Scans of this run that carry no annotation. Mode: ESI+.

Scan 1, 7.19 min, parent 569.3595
123.0399[1]  137.0571[1]  251.1228[1]  267.1201[1]  533.3500[3]  533.8448[2]  540.3567[3]  540.8550[2]  541.3551[1]  569.3582[100]

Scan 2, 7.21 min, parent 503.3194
131.0702[2]  467.3078[56]  467.8101[30]  468.3118[9]  501.3455[3]  503.3191[100]

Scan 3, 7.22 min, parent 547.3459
123.0390[1]  317.1555[1]  345.2374[1]  346.2736[1]  375.2008[2]  433.2354[1]  518.3436[2]  518.8466[1]  545.3514[1]  547.3455[100]

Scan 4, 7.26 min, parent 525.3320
104.1070[20]  124.9990[5]  184.0724[100]  185.0767[5]  496.3312[5]  506.3586[5]  525.3317[92]

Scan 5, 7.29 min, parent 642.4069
103.0752[2]  123.0404[2]  131.0699[7]  606.3946[34]  606.8961[22]  607.3999[11]  607.9021[2]  642.4037[100]

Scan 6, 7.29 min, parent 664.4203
103.0749[1]  117.0903[1]  123.0400[2]  131.0695[6]  184.0719[1]  628.4072[26]  628.9083[15]  629.4089[9]  661.4293[2]  664.4175[100]

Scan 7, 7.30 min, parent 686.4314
123.0400[3]  131.0692[4]  179.0659[2]  195.1000[2]  253.1029[2]  650.4205[18]  650.9211[12]  651.4279[7]  651.9169[3]  686.4305[100]

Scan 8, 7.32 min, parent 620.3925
321.2382[38]  393.9687[13]  413.9750[11]  475.9932[15]  477.9865[20]  540.0048[66]  558.0123[20]  584.3807[32]  584.8807[19]  620.3897[100]

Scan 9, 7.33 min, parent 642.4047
123.0416[2]  131.0686[4]  181.0826[2]  343.2216[15]  344.2249[4]  469.3628[3]  606.3950[21]  606.8975[17]  607.3983[6]  642.4049[100]

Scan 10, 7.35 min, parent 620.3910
393.9680[12]  413.9748[10]  455.9865[12]  475.9946[15]  477.9877[23]  540.0041[66]  558.0155[20]  584.3806[20]  584.8791[12]  620.3903[100]

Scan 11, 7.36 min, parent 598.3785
117.0902[1]  123.0415[1]  131.0697[3]  137.0551[1]  267.1193[1]  562.3672[25]  562.8682[17]  563.3666[6]  563.8729[1]  598.3772[100]

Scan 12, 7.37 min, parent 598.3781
117.0887[2]  131.0677[2]  175.1289[1]  562.3666[17]  562.8676[9]  563.3701[5]  563.8705[2]  569.3743[2]  569.8799[1]  598.3773[100]

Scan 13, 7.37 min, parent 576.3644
123.0407[2]  131.0682[3]  181.0819[2]  518.6646[2]  540.3537[21]  540.8559[14]  541.3551[7]  573.3690[2]  574.3674[2]  576.3644[100]

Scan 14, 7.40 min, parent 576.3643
123.0407[1]  175.1305[2]  291.2149[1]  375.1933[1]  540.3517[7]  540.8535[5]  541.3615[2]  547.3620[3]  547.8592[2]  576.3643[100]

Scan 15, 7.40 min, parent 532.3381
341.3034[2]  496.3274[56]  496.8298[33]  497.3308[14]  532.3375[100]

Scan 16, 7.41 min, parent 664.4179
117.0888[3]  197.0781[2]  628.4070[2]  629.4240[2]  631.3790[3]  635.4092[6]  635.9196[3]  636.4155[2]  662.3931[9]  664.4149[100]

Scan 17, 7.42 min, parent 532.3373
131.0688[3]  496.3259[56]  496.8286[38]  497.3293[12]  497.8326[3]  532.3371[100]

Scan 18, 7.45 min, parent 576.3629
117.0913[1]  123.0423[1]  317.1567[1]  375.1937[1]  433.2367[1]  547.3594[3]  547.8620[3]  548.3618[1]  549.3181[1]  576.3625[100]

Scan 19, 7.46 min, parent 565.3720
103.0384[75]  117.0902[49]  161.0788[51]  375.1935[62]  433.2381[100]  491.2809[80]  532.3410[34]  549.3198[58]  550.3237[45]  563.3572[36]

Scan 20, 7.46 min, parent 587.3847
103.0372[82]  123.0406[77]  137.0583[83]  195.1012[94]  197.0765[64]  279.2259[67]  477.2635[77]  535.3031[79]  584.3586[100]  585.4120[64]

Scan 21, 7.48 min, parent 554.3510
99.0792[1]  137.0556[1]  145.0835[2]  181.0800[1]  197.0736[1]  313.2739[2]  525.3469[7]  525.8464[5]  526.3500[1]  554.3491[100]

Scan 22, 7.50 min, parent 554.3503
123.0397[3]  145.0836[1]  193.0806[1]  209.0762[1]  313.2728[1]  331.1667[1]  525.3470[7]  525.8459[3]  526.3507[2]  554.3497[100]

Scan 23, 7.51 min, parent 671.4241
103.0737[2]  123.0407[2]  131.0691[5]  137.0548[2]  635.4126[23]  635.9133[18]  636.4162[9]  636.9120[1]  668.3954[1]  671.4220[100]

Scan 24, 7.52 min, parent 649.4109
131.0690[5]  613.3975[29]  613.9014[17]  614.4035[7]  614.9141[3]  645.8761[1]  646.3843[1]  647.4372[3]  649.4083[100]

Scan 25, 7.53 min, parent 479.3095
123.0404[4]  123.0778[4]  165.0902[4]  187.0367[3]  327.1885[12]  395.2552[11]  396.2532[2]  461.2990[3]  477.2752[2]  479.3093[100]

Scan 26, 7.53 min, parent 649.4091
99.0803[1]  131.0689[4]  223.0931[1]  613.3981[27]  613.8999[16]  614.3997[8]  614.9036[2]  647.4481[2]  649.4081[100]

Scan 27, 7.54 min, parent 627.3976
123.0392[2]  131.0683[5]  591.3870[34]  591.8871[20]  592.3911[7]  592.8881[2]  624.0318[11]  624.3729[2]  625.0341[2]  627.3949[100]

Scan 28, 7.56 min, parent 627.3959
123.0407[2]  131.0689[3]  181.0806[2]  591.3843[21]  591.8867[14]  592.3860[6]  592.8868[2]  624.0280[9]  625.0300[1]  627.3951[100]

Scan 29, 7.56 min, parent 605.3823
117.0886[2]  131.0698[4]  404.0566[2]  510.0986[3]  569.3713[24]  569.8748[17]  570.3734[9]  570.8701[2]  603.4180[2]  605.3818[100]

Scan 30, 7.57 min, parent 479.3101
123.0417[4]  135.1136[4]  162.0989[4]  165.0847[4]  181.0803[8]  237.1081[5]  255.1215[5]  271.1128[4]  477.2719[5]  479.3088[100]

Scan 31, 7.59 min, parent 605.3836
123.0395[2]  175.1340[1]  197.0766[1]  569.3704[8]  569.8767[7]  570.3759[3]  570.8824[1]  576.8801[2]  602.3644[2]  605.3823[100]

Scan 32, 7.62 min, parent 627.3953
117.0894[1]  175.1311[1]  323.1918[2]  324.1939[2]  419.2223[1]  598.3920[3]  598.8939[2]  599.3978[1]  624.0300[3]  627.3942[100]

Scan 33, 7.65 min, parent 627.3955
117.0897[1]  123.0401[1]  361.1784[1]  419.2195[1]  598.3884[2]  598.8934[2]  599.3937[1]  624.0266[3]  625.2996[1]  627.3939[100]

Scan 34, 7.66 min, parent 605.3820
117.0889[1]  165.0885[1]  317.1547[1]  323.1923[1]  375.1938[1]  433.2358[1]  576.3760[3]  576.8810[2]  602.3709[1]  605.3813[100]

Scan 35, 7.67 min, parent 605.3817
117.0899[1]  165.0878[2]  433.2344[1]  547.3540[1]  576.3806[4]  576.8812[2]  577.3790[1]  602.3801[1]  603.4086[1]  605.3807[100]

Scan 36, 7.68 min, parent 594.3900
103.0375[58]  117.0893[77]  157.1196[40]  323.1908[42]  375.1930[100]  433.2356[96]  491.2785[85]  549.3230[73]  561.3543[50]  561.8511[62]

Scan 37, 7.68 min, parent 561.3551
197.0767[3]  519.2979[5]  525.3470[38]  525.8467[33]  526.3481[14]  526.8484[3]  558.0140[4]  558.3517[6]  558.6792[4]  561.3531[100]

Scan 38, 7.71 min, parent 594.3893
137.0569[43]  433.2330[83]  491.2806[60]  525.3491[43]  532.6740[80]  533.0112[54]  549.3203[44]  561.3522[100]  572.6866[54]  591.3702[54]

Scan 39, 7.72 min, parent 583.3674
145.0839[1]  331.1681[1]  389.2073[1]  528.0024[1]  554.3652[5]  554.8621[4]  555.3660[1]  555.8689[1]  558.3524[1]  583.3669[100]

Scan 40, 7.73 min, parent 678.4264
123.0387[2]  131.0667[2]  200.9474[2]  642.4180[19]  642.9150[15]  643.4219[6]  643.9187[2]  674.8990[3]  675.4324[1]  678.4260[100]

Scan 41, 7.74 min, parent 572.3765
117.0524[79]  117.0880[48]  181.0808[43]  331.1681[33]  389.2095[72]  447.2509[87]  505.2918[100]  563.3336[50]  569.3081[36]  569.3411[34]

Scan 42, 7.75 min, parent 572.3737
117.0523[100]  123.0384[71]  175.0924[39]  313.1580[31]  325.1613[31]  389.2060[69]  447.2531[96]  448.2570[30]  505.2860[75]  563.3317[98]

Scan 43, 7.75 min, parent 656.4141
131.0677[5]  137.0562[1]  359.2109[3]  620.4018[16]  620.9038[12]  621.4078[4]  621.9097[1]  652.8820[2]  653.3806[2]  656.4125[100]

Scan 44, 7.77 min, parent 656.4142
123.0379[2]  175.1300[2]  197.0763[2]  295.1433[1]  620.4044[6]  620.9058[6]  621.4055[2]  627.4067[3]  627.9192[2]  656.4116[100]

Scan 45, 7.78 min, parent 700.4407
117.0895[1]  123.0393[1]  175.1296[1]  640.0796[1]  667.4000[1]  667.9122[1]  671.4302[2]  671.9355[2]  672.4335[1]  700.4383[100]

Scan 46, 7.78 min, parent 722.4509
117.0900[1]  123.0401[1]  175.1291[1]  313.1888[1]  377.1761[1]  689.4145[2]  689.9161[1]  693.4490[3]  693.9487[2]  722.4514[100]

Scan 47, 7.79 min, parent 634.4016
337.2323[5]  353.2252[5]  598.3887[13]  598.8928[6]  605.4027[2]  630.8702[2]  631.3688[2]  631.4440[5]  632.4524[3]  634.3993[100]

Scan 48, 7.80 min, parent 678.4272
99.0789[1]  108.0845[1]  117.0897[1]  123.0395[1]  175.1313[1]  347.1624[1]  649.4219[4]  649.9222[2]  650.4350[1]  678.4253[100]

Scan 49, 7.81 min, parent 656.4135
117.0893[1]  175.1291[1]  209.0746[1]  596.0511[1]  596.3820[1]  620.4003[1]  627.4102[2]  627.9113[2]  628.4148[1]  656.4125[100]

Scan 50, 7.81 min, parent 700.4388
117.0890[1]  197.0778[1]  333.1469[1]  391.1948[1]  667.4062[1]  667.9053[1]  671.4375[2]  671.9362[2]  672.4416[1]  700.4387[100]

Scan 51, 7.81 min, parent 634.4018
117.0883[2]  353.2303[2]  375.1901[1]  598.3857[3]  598.8893[1]  605.3937[3]  605.8945[2]  631.3726[1]  631.4484[2]  634.3997[100]

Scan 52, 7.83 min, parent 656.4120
108.0846[1]  117.0892[1]  175.1279[1]  419.2224[1]  596.0443[1]  596.3813[1]  627.4108[3]  627.9121[1]  628.4109[1]  656.4116[100]

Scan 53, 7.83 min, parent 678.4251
117.0886[1]  175.1288[1]  233.1706[1]  405.2039[1]  645.3936[1]  645.8926[1]  649.4237[2]  649.9245[2]  650.4276[1]  678.4246[100]

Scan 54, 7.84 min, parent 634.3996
117.0892[1]  317.1539[1]  353.2219[1]  375.1912[1]  605.3982[3]  605.8994[2]  606.3966[1]  631.4443[1]  632.4542[1]  634.3983[100]

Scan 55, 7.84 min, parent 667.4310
103.0373[66]  117.0885[56]  405.2029[100]  463.2446[90]  579.3296[76]  580.3292[59]  611.0642[55]  637.3693[83]  664.4171[82]  665.4125[70]

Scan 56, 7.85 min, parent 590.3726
554.3650[49]  554.8671[34]  555.3672[11]  555.8672[4]  587.4210[2]  590.3725[100]

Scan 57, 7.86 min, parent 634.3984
117.0896[1]  317.1489[1]  375.1956[1]  433.2347[1]  605.3981[3]  605.8953[2]  606.4041[1]  631.4434[1]  632.6942[1]  634.3986[100]

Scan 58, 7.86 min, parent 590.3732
197.0748[2]  533.0076[2]  554.3635[50]  554.8644[30]  555.3665[12]  555.8649[4]  590.3728[100]

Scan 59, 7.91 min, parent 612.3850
117.0888[1]  123.0394[2]  181.0796[1]  209.0738[1]  389.2069[1]  552.6893[1]  583.3837[7]  583.8839[4]  592.0359[1]  612.3852[100]

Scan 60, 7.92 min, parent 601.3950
117.0891[74]  447.2521[95]  505.2902[100]  547.3475[99]  547.6877[99]  561.8508[64]  563.3325[66]  577.3660[57]  577.6929[84]  598.3621[71]

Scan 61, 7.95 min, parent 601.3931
117.0522[48]  117.0887[40]  123.0389[35]  331.1666[34]  389.2102[47]  447.2515[100]  505.2867[51]  547.6830[31]  563.3332[64]  577.6909[33]

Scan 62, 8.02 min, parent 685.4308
117.0880[1]  123.0391[1]  175.1301[1]  181.0806[1]  197.0738[1]  361.1762[1]  656.4263[2]  656.9312[2]  683.3403[1]  685.4301[100]

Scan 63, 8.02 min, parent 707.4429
117.0882[1]  123.0386[1]  137.0538[1]  175.1297[1]  181.0802[1]  347.1580[1]  678.4446[2]  678.9379[1]  705.3632[1]  707.4424[100]

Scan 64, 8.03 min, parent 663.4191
103.0371[1]  117.0882[1]  123.0393[1]  175.1283[1]  181.0780[1]  375.1901[1]  634.4160[2]  634.9142[1]  661.4521[1]  663.4172[100]

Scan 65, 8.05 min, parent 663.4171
117.0890[1]  123.0394[1]  175.1284[1]  317.1493[1]  375.1887[1]  433.2324[1]  634.4116[2]  634.9173[2]  635.4149[1]  663.4164[100]

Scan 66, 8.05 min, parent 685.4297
117.0889[1]  123.0383[1]  137.0517[1]  175.1282[1]  237.1065[1]  361.1758[1]  656.4270[2]  656.9309[1]  657.4305[1]  685.4291[100]

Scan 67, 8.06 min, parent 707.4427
117.0876[2]  123.0382[2]  193.0837[1]  197.0756[1]  237.1025[1]  674.4090[2]  674.9150[1]  678.4354[3]  705.3619[1]  707.4418[100]

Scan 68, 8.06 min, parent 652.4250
103.0360[56]  117.0881[51]  161.0769[45]  375.1916[63]  433.2320[98]  491.2730[100]  549.3168[66]  607.3483[47]  619.3903[27]  619.8953[28]

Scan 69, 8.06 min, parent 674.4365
103.0360[85]  123.0388[56]  175.1289[55]  419.2170[72]  477.2534[69]  535.2973[100]  593.3386[66]  651.3741[59]  670.9063[69]  671.3989[56]

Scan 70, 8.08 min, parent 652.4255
117.0892[49]  375.1906[62]  433.2321[100]  491.2723[73]  549.3148[62]  550.3205[38]  596.0411[39]  596.3792[52]  596.7093[38]  607.3516[62]

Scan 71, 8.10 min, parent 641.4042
123.0396[1]  175.1272[1]  581.3715[3]  581.7021[3]  582.0375[1]  597.0441[1]  612.4034[6]  612.9031[3]  613.4120[1]  641.4025[100]

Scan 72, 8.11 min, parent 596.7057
123.0412[4]  181.0775[3]  195.0935[2]  211.0867[3]  309.1605[3]  325.2101[3]  542.0102[3]  542.3557[2]  594.3589[4]  596.7032[100]

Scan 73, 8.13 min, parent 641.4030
117.0872[1]  331.1654[1]  389.2066[1]  447.2488[1]  581.3681[1]  581.7039[1]  612.4016[5]  612.9030[4]  613.4022[1]  641.4025[100]

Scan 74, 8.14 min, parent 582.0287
197.0737[4]  209.0736[3]  331.2018[2]  447.2810[3]  513.3060[2]  579.3345[4]  579.6752[4]  580.0046[4]  580.3333[2]  582.0278[100]

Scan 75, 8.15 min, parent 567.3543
123.0380[3]  175.1283[3]  223.0907[3]  226.9429[3]  447.2857[3]  564.6606[5]  564.9984[4]  565.3388[5]  565.4279[5]  567.3520[100]

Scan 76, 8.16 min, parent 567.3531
153.0499[2]  209.0711[2]  211.0889[2]  226.9453[2]  505.3269[2]  564.6608[5]  564.9957[3]  565.3338[3]  565.4327[2]  567.3519[100]

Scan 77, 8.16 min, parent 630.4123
117.0532[54]  117.0876[72]  389.2094[92]  447.2473[84]  505.2862[100]  563.3250[89]  564.3268[58]  621.3658[62]  628.0290[65]  628.3705[73]

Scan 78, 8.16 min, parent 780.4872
117.0873[1]  123.0393[1]  175.1281[1]  319.1296[1]  725.4077[1]  747.4520[2]  747.9534[2]  751.4888[1]  751.9899[1]  780.4869[100]

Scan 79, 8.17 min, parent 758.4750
103.0368[1]  117.0872[1]  175.1281[1]  333.1432[1]  725.4389[1]  725.9300[1]  729.4694[1]  729.9752[1]  758.4733[100]

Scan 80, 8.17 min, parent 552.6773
117.0876[3]  121.0595[3]  137.0566[4]  179.0647[3]  389.2444[3]  485.3459[5]  549.9897[5]  550.3235[5]  550.6168[6]  552.6756[100]

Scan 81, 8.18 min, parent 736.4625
117.0877[1]  175.1277[1]  703.4203[1]  707.4557[2]  707.9566[1]  708.4673[1]  736.4606[100]

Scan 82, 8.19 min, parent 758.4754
108.0834[1]  117.0882[1]  175.1288[1]  485.3483[1]  725.4434[1]  725.9417[1]  729.4732[2]  729.9781[1]  730.4725[1]  758.4739[100]

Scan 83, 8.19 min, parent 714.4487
108.0828[1]  117.0885[1]  157.1191[1]  175.1294[1]  361.1780[1]  419.2157[1]  685.4448[1]  685.9454[1]  686.4485[1]  714.4470[100]

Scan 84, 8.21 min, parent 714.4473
117.0872[1]  175.1294[1]  361.1738[1]  419.2139[1]  685.4489[2]  685.9493[1]  686.4487[1]  714.4468[100]

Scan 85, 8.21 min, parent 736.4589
117.0880[1]  175.1270[1]  389.2399[1]  405.1971[1]  703.4210[1]  703.9252[1]  707.4589[2]  707.9630[1]  736.4600[100]

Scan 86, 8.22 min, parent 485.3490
123.0373[6]  137.0512[3]  165.0502[3]  181.0770[4]  193.0790[5]  197.0737[3]  209.0700[4]  223.0877[5]  483.3644[5]  485.3489[100]

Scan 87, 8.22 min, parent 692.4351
108.0839[1]  233.1664[1]  375.1895[1]  433.2293[1]  635.0682[1]  663.4316[2]  663.9373[1]  689.4262[1]  689.7610[1]  692.4340[100]

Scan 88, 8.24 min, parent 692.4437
117.0890[1]  375.1956[1]  433.2370[1]  663.4406[3]  663.9399[2]  692.4426[100]

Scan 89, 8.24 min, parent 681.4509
103.0375[84]  117.0901[38]  375.1954[55]  433.2348[100]  491.2804[81]  549.3156[52]  607.3588[97]  665.4010[85]  666.4069[48]  678.4442[48]

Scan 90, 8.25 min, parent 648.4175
586.7142[8]  590.7183[9]  612.4045[50]  612.9096[32]  613.4089[10]  645.4078[50]  645.7396[57]  646.0760[37]  646.4095[21]  648.4157[100]

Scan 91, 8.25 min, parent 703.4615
137.0552[51]  175.1297[68]  419.2170[79]  535.2997[62]  593.3442[51]  644.7481[61]  645.0832[53]  645.4188[47]  699.9313[100]  700.4392[70]

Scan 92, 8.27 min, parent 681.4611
103.0403[74]  117.0910[68]  375.2039[60]  433.2418[100]  491.2839[89]  549.3249[91]  607.3642[72]  620.4169[47]  665.4105[80]  679.4434[42]

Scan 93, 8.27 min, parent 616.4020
540.0084[15]  556.6981[8]  583.3972[35]  583.8999[14]  584.3973[7]  612.9200[94]  613.4204[65]  613.7138[8]  613.9204[23]  616.4006[100]

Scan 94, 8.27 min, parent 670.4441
117.0916[3]  175.1337[2]  615.4084[4]  615.7379[2]  641.4360[6]  641.9440[4]  642.4439[2]  645.4153[3]  645.7491[2]  670.4414[100]

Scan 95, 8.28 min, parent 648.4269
586.3881[22]  586.7218[13]  612.4139[39]  612.9153[38]  613.4228[13]  645.4169[62]  645.7510[60]  646.0853[35]  646.4191[21]  648.4239[100]

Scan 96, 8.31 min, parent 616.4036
123.0425[5]  209.0781[6]  393.9675[6]  540.0088[14]  558.0239[6]  583.3970[28]  583.9006[12]  612.9211[16]  613.4255[13]  616.4019[100]

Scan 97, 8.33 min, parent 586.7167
117.0910[2]  123.0425[3]  137.0586[3]  181.0837[3]  197.0794[2]  532.0255[2]  584.0300[5]  584.3608[4]  584.6876[2]  586.7167[100]

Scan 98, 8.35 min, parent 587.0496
123.0414[3]  137.0562[2]  181.0822[2]  209.0795[2]  532.3552[2]  558.0240[2]  584.0389[2]  584.3613[4]  584.7075[2]  587.0496[100]

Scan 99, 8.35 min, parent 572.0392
123.0416[4]  181.0864[3]  195.0994[2]  221.1151[2]  255.1219[2]  569.3468[5]  569.5364[3]  569.6873[4]  570.0236[4]  572.0385[100]

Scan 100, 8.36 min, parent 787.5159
117.0912[1]  123.0410[1]  754.4740[1]  754.9760[1]  758.5093[1]  784.5511[1]  787.5152[100]

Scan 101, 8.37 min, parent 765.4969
117.0901[1]  175.1320[1]  347.1644[1]  736.5010[1]  736.9964[1]  737.4998[1]  765.4965[100]

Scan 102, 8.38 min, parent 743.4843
108.0864[1]  117.0907[1]  157.1205[1]  175.1321[1]  419.2241[1]  714.4832[1]  714.9815[1]  743.4826[100]

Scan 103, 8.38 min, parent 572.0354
123.0387[3]  137.0546[4]  165.0506[4]  181.0816[4]  197.0759[4]  237.1112[3]  267.1160[4]  569.2841[3]  569.3348[4]  572.0361[100]

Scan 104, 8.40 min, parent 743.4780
117.0890[1]  419.2185[1]  683.7746[1]  714.4774[2]  714.9772[1]  715.4837[1]  743.4769[100]

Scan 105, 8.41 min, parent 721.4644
117.0892[1]  175.1309[1]  664.0914[1]  664.4266[1]  692.4622[1]  692.9609[1]  718.4459[1]  718.7796[1]  719.1122[1]  721.4642[100]

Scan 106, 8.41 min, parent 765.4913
117.0891[1]  123.0403[1]  197.0759[1]  327.2235[1]  732.9564[1]  736.4938[1]  736.9949[1]  743.1472[1]  743.4681[1]  765.4898[100]

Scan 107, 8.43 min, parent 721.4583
117.0880[1]  123.0401[1]  137.0546[1]  664.4281[1]  692.4579[2]  692.9644[1]  718.1043[1]  718.4432[1]  718.7805[1]  721.4582[100]

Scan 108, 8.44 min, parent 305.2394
135.0793[100]  249.1060[84]

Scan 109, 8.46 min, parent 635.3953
117.0873[2]  123.0391[2]  175.1285[3]  576.0323[2]  580.7006[3]  632.3736[2]  632.7098[3]  633.0369[3]  633.3758[3]  635.3933[100]

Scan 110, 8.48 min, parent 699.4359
123.0379[1]  639.4035[1]  639.7348[2]  640.0739[1]  670.4334[4]  670.9366[3]  671.4387[1]  696.4094[1]  696.7419[1]  699.4356[100]

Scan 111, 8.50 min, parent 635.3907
197.0704[3]  591.3716[3]  632.3761[6]  632.6313[6]  632.7003[3]  632.8796[4]  633.1284[4]  633.3773[4]  633.4328[4]  635.3899[100]

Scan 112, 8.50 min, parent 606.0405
123.0371[2]  200.9451[2]  327.2166[3]  551.3517[2]  551.6917[2]  603.3523[7]  603.6857[4]  604.0210[3]  604.3555[2]  606.0395[100]

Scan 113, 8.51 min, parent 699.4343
447.2415[1]  639.4045[1]  639.7375[1]  644.0734[1]  644.4105[1]  670.4316[4]  670.9339[3]  671.4327[2]  696.4110[1]  699.4345[100]

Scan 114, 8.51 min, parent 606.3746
123.0376[3]  200.9450[2]  255.1105[2]  327.2164[2]  551.3502[1]  551.6891[2]  603.3503[4]  603.6846[4]  604.0172[2]  606.3728[100]

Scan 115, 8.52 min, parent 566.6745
117.0870[2]  123.0374[3]  137.0527[3]  319.1248[2]  389.2313[2]  447.2754[2]  505.3150[2]  547.3376[3]  563.3455[4]  566.6726[100]

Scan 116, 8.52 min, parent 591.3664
117.0873[1]  193.0783[1]  437.2225[1]  447.2759[1]  588.6778[7]  589.0089[5]  589.3464[4]  589.4232[1]  589.6850[1]  591.3631[100]

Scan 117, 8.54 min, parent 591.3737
123.0382[3]  175.1278[1]  255.1141[1]  389.2422[1]  588.6854[5]  588.8630[1]  589.0149[2]  589.3674[2]  589.4274[2]  591.3736[100]

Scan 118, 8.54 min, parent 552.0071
115.0719[2]  123.0379[4]  137.0535[3]  181.0808[2]  193.0789[2]  209.0726[2]  237.1019[2]  333.1502[2]  505.3263[2]  552.0060[100]

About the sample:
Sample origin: Mus musculus
Instrument: maXis
Preparation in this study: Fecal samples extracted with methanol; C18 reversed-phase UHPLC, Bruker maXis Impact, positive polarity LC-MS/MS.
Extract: methanol
Material: feces
Method: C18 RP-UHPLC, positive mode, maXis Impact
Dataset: SEED Mouse Fecal
